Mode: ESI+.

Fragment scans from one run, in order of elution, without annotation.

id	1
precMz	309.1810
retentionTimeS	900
# ProductMz RA
1 91.055 13
2 93.070 20
3 105.068 9
4 107.086 20
5 109.100 12
6 119.088 11
7 121.101 11
8 123.117 12
9 147.118 10
10 149.024 9
11 149.135 18
12 151.113 66
13 152.117 12
14 153.091 15
15 161.134 14
16 165.128 9
17 185.133 10
18 241.196 13
19 249.222 14
20 259.207 9
21 277.216 100
22 278.222 21

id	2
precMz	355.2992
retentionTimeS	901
# ProductMz RA
1 87.044 27
2 103.076 100
3 107.079 18
4 121.100 22
5 137.137 18
6 149.135 25
7 161.133 18
8 163.133 38
9 168.151 19
10 175.130 37
11 175.143 25
12 195.045 18
13 212.204 19
14 231.205 20
15 245.230 34
16 245.257 30
17 263.240 46
18 277.221 43
19 327.335 28
20 335.233 20
21 337.193 20
22 337.280 63

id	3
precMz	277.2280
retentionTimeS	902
# ProductMz RA
1 91.054 8
2 95.060 4
3 121.031 4
4 121.053 5
5 149.025 100
6 149.042 25
7 149.060 4
8 149.138 5
9 153.099 4
10 161.133 4
11 167.034 24
12 167.044 13
13 173.053 11
14 175.862 5
15 181.060 4
16 192.120 4
17 193.079 4
18 213.191 5
19 218.966 4
20 219.058 46
21 252.912 5
22 253.042 6

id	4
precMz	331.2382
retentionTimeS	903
# ProductMz RA
1 101.060 27
2 129.060 27
3 136.981 30
4 148.076 36
5 149.095 28
6 150.961 30
7 160.141 31
8 163.113 31
9 189.109 29
10 211.057 29
11 246.224 27
12 248.205 100
13 283.958 27
14 290.253 87
15 291.161 29
16 291.242 36
17 295.266 34
18 304.863 33
19 313.297 27
20 329.157 31
21 329.194 43
22 329.259 64

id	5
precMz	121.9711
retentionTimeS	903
# ProductMz RA
1 95.062 46
2 96.046 57
3 107.071 80
4 120.084 100

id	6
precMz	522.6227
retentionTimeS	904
# ProductMz RA
1 94.060 11
2 104.106 22
3 125.002 12
4 184.073 49
5 264.826 12
6 270.322 79
7 271.321 23
8 288.879 37
9 298.350 100
10 299.358 13
11 306.284 26
12 319.802 30
13 321.812 27
14 322.170 12
15 327.198 27
16 333.815 16
17 391.247 12
18 399.793 40
19 439.852 26
20 495.833 62
21 496.832 36
22 509.393 26

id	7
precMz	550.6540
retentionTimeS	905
# ProductMz RA
1 89.058 11
2 111.079 6
3 123.081 6
4 193.153 7
5 208.141 8
6 265.162 6
7 269.236 5
8 283.012 7
9 287.186 7
10 296.333 5
11 298.258 8
12 298.349 100
13 298.833 8
14 299.353 11
15 328.796 7
16 361.152 6
17 381.052 8
18 388.216 7
19 450.270 11
20 477.022 5
21 515.370 6
22 547.351 9

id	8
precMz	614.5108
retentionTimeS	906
# ProductMz RA
1 87.043 10
2 107.073 6
3 133.085 17
4 169.013 5
5 178.118 7
6 227.200 5
7 239.099 7
8 241.097 12
9 301.063 12
10 303.047 5
11 316.682 6
12 344.916 6
13 355.068 6
14 415.259 100
15 415.283 12
16 415.332 6
17 416.262 9
18 597.441 8
19 597.467 17
20 597.520 6
21 612.175 16
22 612.191 19

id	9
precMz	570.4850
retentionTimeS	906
# ProductMz RA
1 87.044 5
2 89.063 11
3 90.059 4
4 133.090 13
5 177.113 16
6 221.140 4
7 264.269 7
8 270.272 4
9 282.280 8
10 283.259 3
11 371.230 100
12 371.269 8
13 372.219 12
14 372.234 16
15 373.235 4
16 553.415 6
17 553.434 12
18 553.450 13
19 554.424 4
20 554.513 7
21 555.437 5
22 555.519 4

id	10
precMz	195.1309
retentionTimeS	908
# ProductMz RA
1 77.041 4
2 92.056 5
3 93.080 3
4 94.061 3
5 95.050 6
6 105.072 6
7 107.050 21
8 107.079 4
9 134.069 7
10 135.044 100
11 135.073 5
12 136.048 18
13 136.058 5
14 143.955 3
15 149.108 5
16 176.071 4
17 177.969 5

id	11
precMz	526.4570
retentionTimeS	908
# ProductMz RA
1 89.058 4
2 133.086 16
3 177.112 21
4 184.074 7
5 221.140 9
6 270.247 4
7 283.170 3
8 327.206 100
9 328.204 13
10 495.843 7
11 496.825 5
12 509.412 22
13 510.407 6
14 510.427 3
15 523.582 6
16 523.603 16
17 523.614 14
18 524.364 4
19 524.391 6
20 524.608 6

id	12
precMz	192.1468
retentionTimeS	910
# ProductMz RA
1 77.039 7
2 79.061 6
3 89.038 5
4 94.044 7
5 94.901 5
6 95.054 6
7 103.053 7
8 105.028 7
9 105.045 5
10 105.070 52
11 107.049 41
12 108.905 9
13 122.035 5
14 123.963 12
15 133.066 75
16 133.087 6
17 134.068 17
18 135.045 100
19 135.057 14
20 145.050 8
21 165.019 5
22 190.163 12

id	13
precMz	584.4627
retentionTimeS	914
# ProductMz RA
1 89.061 57
2 91.054 33
3 95.088 55
4 118.088 58
5 153.997 39
6 213.244 36
7 219.067 33
8 235.155 33
9 265.167 41
10 283.265 58
11 284.192 73
12 299.265 35
13 331.971 42
14 343.141 37
15 371.217 37
16 385.190 40
17 403.097 65
18 465.140 37
19 488.268 37
20 539.414 88
21 566.553 73
22 584.470 100

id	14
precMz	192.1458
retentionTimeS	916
# ProductMz RA
1 77.039 6
2 77.049 6
3 80.059 6
4 89.038 14
5 90.046 12
6 90.924 6
7 91.053 5
8 103.047 6
9 105.045 6
10 105.071 72
11 106.073 10
12 107.047 13
13 107.055 19
14 108.902 18
15 115.084 7
16 117.084 6
17 133.066 74
18 133.102 6
19 134.094 7
20 135.044 100
21 174.096 5
22 190.163 6

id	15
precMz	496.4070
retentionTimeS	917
# ProductMz RA
1 89.060 15
2 133.094 29
3 139.102 16
4 140.071 20
5 177.115 72
6 198.116 17
7 203.144 16
8 257.247 43
9 257.259 23
10 258.252 22
11 283.179 62
12 283.197 24
13 299.352 25
14 301.275 43
15 327.107 16
16 401.800 19
17 451.357 100
18 452.360 33
19 483.217 16
20 493.566 16
21 494.316 17
22 494.567 64

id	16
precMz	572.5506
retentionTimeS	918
# ProductMz RA
1 221.131 8
2 252.276 8
3 254.282 14
4 264.271 30
5 265.257 9
6 265.291 8
7 272.264 19
8 282.262 12
9 282.281 45
10 282.289 38
11 283.286 13
12 284.288 10
13 300.297 11
14 371.230 25
15 371.257 9
16 372.234 13
17 536.510 8
18 553.435 12
19 554.516 100
20 555.520 30
21 556.534 8
22 570.489 8

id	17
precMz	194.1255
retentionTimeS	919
# ProductMz RA
1 90.046 23
2 93.069 11
3 105.071 81
4 105.100 4
5 106.074 10
6 107.049 100
7 107.072 13
8 107.084 5
9 108.052 8
10 118.047 11
11 123.064 10
12 133.065 71
13 135.034 15
14 135.045 90
15 136.042 5
16 136.123 8
17 138.071 8
18 152.982 9
19 163.062 10
20 169.950 10
21 177.027 5
22 192.142 8

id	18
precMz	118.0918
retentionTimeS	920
# ProductMz RA
1 85.864 43
2 86.082 25
3 86.098 100
4 87.097 41

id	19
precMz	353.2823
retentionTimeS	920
# ProductMz RA
1 103.075 100
2 119.054 7
3 133.086 8
4 133.103 10
5 179.143 8
6 191.078 8
7 207.174 8
8 211.148 12
9 213.164 8
10 240.267 7
11 260.131 7
12 271.234 13
13 296.986 8
14 302.174 7
15 308.041 9
16 311.173 8
17 322.022 11
18 323.931 10
19 335.278 9
20 338.349 17
21 351.251 8
22 353.285 43

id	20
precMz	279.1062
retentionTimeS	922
# ProductMz RA
1 81.082 5
2 94.036 4
3 106.036 5
4 121.029 15
5 123.001 5
6 134.025 4
7 139.057 7
8 141.070 5
9 149.025 100
10 149.050 7
11 150.028 11
12 153.071 8
13 154.083 6
14 154.105 4
15 167.036 9
16 171.036 13
17 173.052 11
18 183.035 5
19 198.123 4
20 201.046 14
21 219.058 49
22 220.062 7

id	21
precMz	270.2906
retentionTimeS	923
# ProductMz RA
1 83.084 7
2 86.049 6
3 101.075 7
4 125.966 6
5 137.139 7
6 145.100 7
7 151.111 7
8 154.954 7
9 158.155 100
10 158.168 24
11 159.158 22
12 160.991 6
13 176.156 7
14 177.167 7
15 196.979 9
16 199.182 10
17 211.202 6
18 213.090 6
19 216.201 6
20 223.047 6
21 235.205 6
22 250.990 8

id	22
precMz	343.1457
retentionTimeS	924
# ProductMz RA
1 99.086 59
2 133.089 49
3 136.003 48
4 139.167 57
5 142.002 44
6 153.124 52
7 157.103 46
8 158.983 41
9 160.122 46
10 161.069 44
11 163.076 51
12 210.058 76
13 212.039 54
14 240.228 86
15 255.153 44
16 282.158 56
17 295.266 51
18 299.212 51
19 301.076 100
20 341.157 59
21 341.272 51
22 341.289 78

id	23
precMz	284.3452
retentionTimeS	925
# ProductMz RA
1 81.072 55
2 105.071 49
3 128.062 49
4 134.105 100
5 142.075 43
6 147.088 83
7 152.063 46
8 155.083 49
9 158.991 43
10 164.938 45
11 177.127 43
12 183.124 46
13 188.116 52
14 193.990 58
15 198.134 75
16 209.153 48
17 215.135 51
18 223.075 46
19 231.897 72
20 251.814 58
21 261.850 45
22 282.219 57

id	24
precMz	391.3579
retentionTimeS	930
# ProductMz RA
1 93.069 6
2 95.083 6
3 99.118 8
4 113.135 8
5 119.110 6
6 133.087 12
7 149.023 100
8 149.045 10
9 150.028 12
10 167.037 10
11 177.118 10
12 180.083 6
13 185.147 6
14 195.129 20
15 240.080 5
16 242.112 6
17 302.241 6
18 337.108 6
19 350.995 5
20 389.233 7
21 389.251 6
22 389.403 10

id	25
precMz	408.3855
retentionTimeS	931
# ProductMz RA
1 89.060 11
2 107.070 5
3 133.087 11
4 177.115 14
5 195.124 100
6 196.125 7
7 196.131 6
8 199.114 4
9 406.330 3

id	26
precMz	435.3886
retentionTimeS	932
# ProductMz RA
1 95.087 17
2 98.983 17
3 133.087 6
4 165.021 24
5 193.013 100
6 193.055 10
7 194.014 18
8 211.024 35
9 212.026 7
10 239.170 18
11 279.062 8
12 280.158 7
13 305.139 66
14 305.159 19
15 317.015 7
16 318.226 8
17 323.150 28
18 324.162 14
19 365.201 11
20 400.088 10
21 421.083 8
22 432.137 8

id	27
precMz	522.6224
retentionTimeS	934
# ProductMz RA
1 177.054 100
2 177.115 20
3 184.072 20
4 233.121 14
5 269.148 13
6 269.310 19
7 270.315 86
8 296.336 19
9 298.353 76
10 299.353 15
11 319.803 13
12 325.121 16
13 327.195 15
14 343.136 15
15 399.797 14
16 399.812 17
17 463.129 15
18 477.823 12
19 494.862 13
20 495.838 67
21 495.869 26
22 497.845 17

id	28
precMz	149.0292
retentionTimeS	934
# ProductMz RA
1 82.063 3
2 106.904 5
3 121.031 6
4 123.966 100
5 124.972 12
6 133.075 7
7 133.954 5
8 137.978 7
9 146.980 6
10 149.025 5

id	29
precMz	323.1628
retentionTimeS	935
# ProductMz RA
1 79.054 34
2 91.054 32
3 95.051 35
4 95.084 29
5 102.061 36
6 121.070 51
7 123.111 32
8 149.022 31
9 149.045 29
10 161.133 38
11 165.018 100
12 175.142 32
13 179.141 30
14 190.118 34
15 193.019 32
16 203.105 35
17 219.064 30
18 234.030 29
19 264.206 43
20 266.088 31
21 279.097 60
22 305.240 40

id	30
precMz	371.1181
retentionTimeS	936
# ProductMz RA
1 73.057 9
2 129.051 11
3 168.105 10
4 227.123 26
5 228.143 9
6 266.999 12
7 268.979 45
8 268.994 10
9 283.033 9
10 285.013 94
11 285.053 15
12 299.071 20
13 303.021 27
14 352.187 10
15 355.073 70
16 356.068 38
17 357.076 13
18 368.428 100
19 369.275 16
20 369.302 39
21 369.421 16
22 369.441 18

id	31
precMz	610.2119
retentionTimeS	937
# ProductMz RA
1 167.058 20
2 168.060 8
3 239.097 43
4 240.098 16
5 241.092 6
6 285.015 24
7 287.006 8
8 299.064 53
9 300.062 12
10 303.024 16
11 355.072 100
12 355.116 7
13 356.074 36
14 357.072 20
15 371.097 7
16 371.103 7
17 373.084 12
18 418.995 14
19 419.999 7
20 577.128 7
21 577.137 8
22 577.143 7

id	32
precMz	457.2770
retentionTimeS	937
# ProductMz RA
1 91.053 29
2 105.071 43
3 139.075 27
4 157.072 27
5 160.987 30
6 179.145 32
7 218.865 35
8 266.078 30
9 281.165 44
10 323.045 30
11 329.237 41
12 343.193 28
13 345.146 44
14 351.156 29
15 363.071 40
16 366.092 46
17 382.114 37
18 387.037 35
19 415.077 47
20 423.132 50
21 455.282 41
22 457.277 100

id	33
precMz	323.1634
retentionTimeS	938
# ProductMz RA
1 107.074 41
2 109.030 44
3 121.100 47
4 131.085 45
5 133.105 36
6 149.133 38
7 165.019 47
8 165.088 35
9 169.083 44
10 191.019 45
11 193.013 100
12 193.028 35
13 202.172 47
14 203.887 33
15 207.137 48
16 211.022 38
17 226.898 39
18 279.090 59
19 305.146 45
20 306.176 35
21 307.262 53
22 321.220 42

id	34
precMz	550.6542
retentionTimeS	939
# ProductMz RA
1 85.106 17
2 107.085 11
3 149.084 13
4 155.095 15
5 223.071 38
6 225.048 34
7 285.017 21
8 296.330 12
9 298.072 11
10 298.350 100
11 298.372 25
12 299.055 41
13 299.347 25
14 301.140 12
15 309.290 17
16 355.071 15
17 371.106 84
18 384.118 15
19 467.176 12
20 480.123 13
21 509.326 15
22 535.457 19

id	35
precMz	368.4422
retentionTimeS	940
# ProductMz RA
1 85.011 36
2 101.069 38
3 121.065 38
4 124.098 38
5 152.122 48
6 163.115 36
7 165.119 38
8 169.090 77
9 187.028 42
10 201.112 37
11 205.157 37
12 214.108 38
13 227.128 100
14 227.140 41
15 237.190 45
16 266.178 37
17 282.109 41
18 309.273 45
19 321.160 45
20 329.173 37
21 333.280 37
22 353.691 37

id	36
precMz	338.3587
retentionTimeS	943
# ProductMz RA
1 85.032 37
2 95.089 38
3 97.065 41
4 97.074 40
5 111.123 38
6 123.943 47
7 142.122 40
8 149.131 38
9 152.144 40
10 170.165 74
11 171.137 40
12 177.129 36
13 196.177 36
14 205.095 38
15 216.217 36
16 226.218 37
17 240.273 71
18 251.239 37
19 254.283 44
20 285.148 36
21 303.310 60
22 321.319 100

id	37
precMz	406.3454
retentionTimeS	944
# ProductMz RA
1 89.061 6
2 103.047 4
3 121.036 3
4 133.089 4
5 139.075 3
6 195.123 35
7 196.124 4
8 196.873 5
9 204.099 4
10 211.186 5
11 227.140 5
12 308.218 4
13 353.265 4
14 360.325 100
15 360.351 16
16 361.329 25
17 362.334 4
18 387.113 4
19 391.345 15
20 391.410 4
21 393.758 4
22 404.357 7

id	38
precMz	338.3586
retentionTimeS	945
# ProductMz RA
1 83.090 53
2 93.068 40
3 97.066 97
4 97.103 100
5 100.071 39
6 101.061 43
7 113.097 49
8 114.100 47
9 149.137 85
10 195.186 49
11 209.191 40
12 269.882 40
13 289.289 40
14 303.306 72
15 303.324 68
16 312.184 40
17 316.132 51
18 320.291 54
19 321.317 68
20 322.168 44
21 322.316 50
22 336.240 40

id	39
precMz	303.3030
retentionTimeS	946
# ProductMz RA
1 79.054 15
2 91.051 19
3 113.060 100
4 113.084 21
5 131.979 17
6 162.131 15
7 180.918 21
8 193.015 27
9 197.105 15
10 200.151 14
11 203.109 20
12 209.125 15
13 213.265 14
14 220.022 14
15 237.075 17
16 242.224 14
17 256.968 25
18 267.195 17
19 272.125 17
20 286.144 17
21 301.145 17
22 301.262 17

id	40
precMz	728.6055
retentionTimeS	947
# ProductMz RA
1 259.245 12
2 272.260 12
3 273.263 4
4 276.270 100
5 277.275 25
6 294.284 7
7 295.280 4
8 338.308 4
9 350.308 4
10 368.320 4
11 530.499 18
12 531.504 6
13 532.500 5
14 532.523 3
15 548.508 49
16 549.514 19
17 550.512 3
18 566.522 4
19 710.564 64
20 710.621 3
21 711.565 35
22 712.571 6

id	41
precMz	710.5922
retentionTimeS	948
# ProductMz RA
1 108.087 14
2 188.102 13
3 195.139 17
4 212.153 14
5 247.251 13
6 272.257 19
7 273.045 13
8 276.263 22
9 276.276 100
10 277.278 32
11 283.264 94
12 283.285 24
13 296.217 14
14 319.221 14
15 345.036 13
16 350.350 13
17 355.302 13
18 444.438 15
19 449.143 16
20 530.499 18
21 554.425 15
22 594.377 13

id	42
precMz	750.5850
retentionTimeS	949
# ProductMz RA
1 117.109 51
2 157.127 95
3 173.116 52
4 175.114 70
5 175.135 100
6 197.098 57
7 299.718 52
8 308.734 65
9 321.262 52
10 327.096 52
11 358.318 59
12 365.134 56
13 368.056 52
14 386.303 54
15 399.037 56
16 429.796 60
17 441.342 51
18 523.278 51
19 612.379 78
20 679.611 65
21 744.114 67
22 748.639 75

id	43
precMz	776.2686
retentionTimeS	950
# ProductMz RA
1 167.057 13
2 223.065 51
3 225.046 27
4 285.013 29
5 297.085 30
6 299.065 77
7 300.064 17
8 301.062 10
9 355.071 82
10 356.061 12
11 356.077 29
12 359.032 41
13 360.032 19
14 371.106 100
15 372.107 25
16 373.105 25
17 429.091 18
18 445.124 46
19 446.123 17
20 447.130 13
21 503.107 21
22 519.145 20

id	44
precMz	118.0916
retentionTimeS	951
# ProductMz RA
1 74.640 20
2 75.440 40
3 115.052 100

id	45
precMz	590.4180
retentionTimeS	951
# ProductMz RA
1 81.067 8
2 94.067 14
3 120.081 9
4 133.086 5
5 138.098 22
6 138.112 7
7 138.124 5
8 156.060 6
9 156.105 5
10 189.073 5
11 380.315 11
12 410.149 5
13 410.330 100
14 410.396 7
15 410.484 5
16 411.321 7
17 411.336 17
18 411.361 6
19 428.342 13
20 476.156 6
21 572.372 28
22 572.389 20

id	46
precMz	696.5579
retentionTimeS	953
# ProductMz RA
1 89.059 3
2 309.282 100
3 309.322 6
4 310.284 19
5 679.508 11

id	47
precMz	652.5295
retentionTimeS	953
# ProductMz RA
1 309.281 100
2 310.284 22
3 635.475 11

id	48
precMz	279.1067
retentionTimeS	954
# ProductMz RA
1 79.054 6
2 95.005 9
3 95.048 6
4 121.030 9
5 133.021 8
6 141.074 11
7 149.025 100
8 149.038 13
9 150.028 12
10 154.080 8
11 159.037 7
12 167.031 6
13 171.038 22
14 173.050 16
15 183.039 16
16 201.046 18
17 203.055 7
18 219.056 88
19 219.103 6
20 220.053 8
21 224.885 5
22 252.130 5

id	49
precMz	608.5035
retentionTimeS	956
# ProductMz RA
1 167.058 4
2 239.095 11
3 240.095 3
4 285.010 9
5 299.065 12
6 309.282 100
7 309.313 7
8 310.288 23
9 355.072 17
10 356.070 4
11 591.458 14
12 592.455 6

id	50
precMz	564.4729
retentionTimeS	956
# ProductMz RA
1 89.059 3
2 309.282 100
3 309.306 13
4 309.329 5
5 309.351 3
6 310.282 20
7 311.288 5
8 547.422 15

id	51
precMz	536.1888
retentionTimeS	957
# ProductMz RA
1 149.046 5
2 167.058 25
3 168.057 5
4 225.047 8
5 239.096 5
6 283.025 7
7 283.031 8
8 284.037 5
9 299.066 100
10 299.088 10
11 300.065 24
12 301.059 14
13 344.983 13
14 359.030 9
15 415.033 9
16 417.035 5
17 503.109 17
18 504.109 5
19 505.107 10
20 519.136 11
21 520.143 5
22 521.157 5

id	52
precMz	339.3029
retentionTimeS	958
# ProductMz RA
1 89.060 37
2 105.074 38
3 111.079 55
4 123.115 43
5 155.087 40
6 167.899 46
7 170.158 49
8 186.012 48
9 194.014 58
10 195.120 100
11 226.228 48
12 236.091 42
13 240.294 38
14 249.185 42
15 254.203 45
16 273.946 45
17 281.094 37
18 294.249 40
19 295.872 49
20 301.071 38
21 305.149 45
22 336.131 38

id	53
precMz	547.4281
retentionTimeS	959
# ProductMz RA
1 113.131 4
2 140.071 5
3 165.017 6
4 193.015 100
5 194.016 10
6 195.018 4
7 211.023 12
8 234.035 4
9 298.349 7
10 305.141 80
11 305.197 4
12 306.144 18
13 307.149 6
14 323.152 42
15 324.152 13
16 346.165 7
17 365.201 8
18 381.067 4
19 416.097 3
20 529.375 4
21 545.250 3

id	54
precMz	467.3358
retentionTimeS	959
# ProductMz RA
1 95.089 45
2 111.058 48
3 125.987 40
4 172.136 42
5 190.974 37
6 199.042 44
7 214.032 59
8 230.036 38
9 253.181 40
10 255.072 37
11 273.187 38
12 283.178 78
13 283.228 38
14 368.126 38
15 369.298 78
16 377.246 37
17 398.138 41
18 431.060 52
19 432.090 58
20 444.164 38
21 465.243 63
22 465.337 100

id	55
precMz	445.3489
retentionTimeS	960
# ProductMz RA
1 107.084 51
2 149.022 29
3 157.104 36
4 163.113 34
5 167.035 36
6 181.089 39
7 189.159 27
8 203.132 100
9 219.211 39
10 255.212 38
11 301.246 35
12 331.231 32
13 343.274 43
14 347.301 34
15 347.317 53
16 392.316 56
17 427.324 70
18 428.332 31
19 429.345 28
20 443.221 37
21 443.235 28
22 443.288 34

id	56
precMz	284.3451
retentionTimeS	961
# ProductMz RA
1 82.073 67
2 98.919 65
3 99.045 67
4 123.115 59
5 129.987 54
6 133.105 67
7 169.019 63
8 177.125 54
9 180.075 89
10 183.105 61
11 209.060 61
12 213.128 59
13 220.085 72
14 225.147 78
15 226.898 54
16 231.149 65
17 237.075 50
18 239.997 52
19 240.234 100
20 249.913 63
21 279.905 54
22 281.253 57

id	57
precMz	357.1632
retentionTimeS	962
# ProductMz RA
1 99.045 25
2 103.078 100
3 117.074 27
4 134.052 25
5 150.069 28
6 160.122 28
7 183.061 37
8 195.047 26
9 249.189 73
10 250.187 41
11 302.302 28
12 313.256 25
13 315.188 25
14 317.017 30
15 327.083 25
16 341.100 25
17 341.123 29
18 341.190 39
19 355.143 32
20 355.162 53
21 355.285 26
22 357.163 100

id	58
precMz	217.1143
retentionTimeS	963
# ProductMz RA
1 74.042 15
2 105.923 26
3 121.011 38
4 128.062 67
5 132.079 59
6 148.989 46
7 154.065 54
8 159.103 100
9 174.021 72
10 182.131 77
11 192.027 54
12 198.185 51
13 200.136 59
14 202.085 36
15 203.171 36
16 208.010 56
17 215.147 82

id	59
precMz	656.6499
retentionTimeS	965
# ProductMz RA
1 95.085 6
2 111.117 5
3 149.136 5
4 252.268 10
5 252.280 10
6 253.278 6
7 254.282 4
8 264.273 45
9 264.297 6
10 265.251 9
11 265.267 9
12 265.278 7
13 270.279 13
14 282.279 100
15 282.344 5
16 283.283 14
17 300.293 22
18 301.296 7
19 620.585 5
20 620.600 4
21 638.612 42
22 639.617 18

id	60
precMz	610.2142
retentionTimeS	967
# ProductMz RA
1 167.055 21
2 167.065 12
3 225.043 9
4 239.096 42
5 240.098 13
6 285.012 28
7 286.004 10
8 299.065 76
9 299.084 11
10 300.062 33
11 301.059 17
12 344.978 15
13 355.071 100
14 355.112 12
15 356.071 21
16 356.076 24
17 357.068 17
18 357.078 14
19 371.108 15
20 373.090 12
21 415.043 17
22 419.000 18

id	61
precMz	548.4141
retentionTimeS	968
# ProductMz RA
1 87.044 22
2 166.130 11
3 175.133 39
4 193.015 72
5 193.049 11
6 194.017 12
7 211.024 20
8 215.163 16
9 261.171 17
10 279.183 11
11 284.713 14
12 298.339 15
13 298.350 23
14 305.145 100
15 306.144 30
16 306.157 18
17 323.150 63
18 324.155 18
19 346.165 11
20 381.073 12
21 395.257 17
22 395.274 19

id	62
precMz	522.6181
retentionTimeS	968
# ProductMz RA
1 105.039 12
2 213.075 13
3 242.904 13
4 270.320 100
5 270.805 17
6 271.323 13
7 282.883 14
8 288.874 14
9 298.344 21
10 298.358 17
11 337.283 13
12 339.283 30
13 382.054 13
14 399.786 33
15 400.798 18
16 427.304 20
17 494.849 16
18 495.816 20
19 495.822 37
20 495.831 26
21 495.856 23
22 509.395 14

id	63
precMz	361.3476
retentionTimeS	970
# ProductMz RA
1 85.099 72
2 99.087 43
3 99.119 53
4 105.031 47
5 141.070 47
6 163.073 75
7 164.086 43
8 167.078 57
9 169.207 65
10 212.046 43
11 260.915 44
12 269.148 50
13 269.945 43
14 313.040 74
15 325.871 44
16 341.061 100
17 342.099 43
18 344.334 51
19 359.095 54
20 359.110 53
21 359.255 44
22 359.318 49
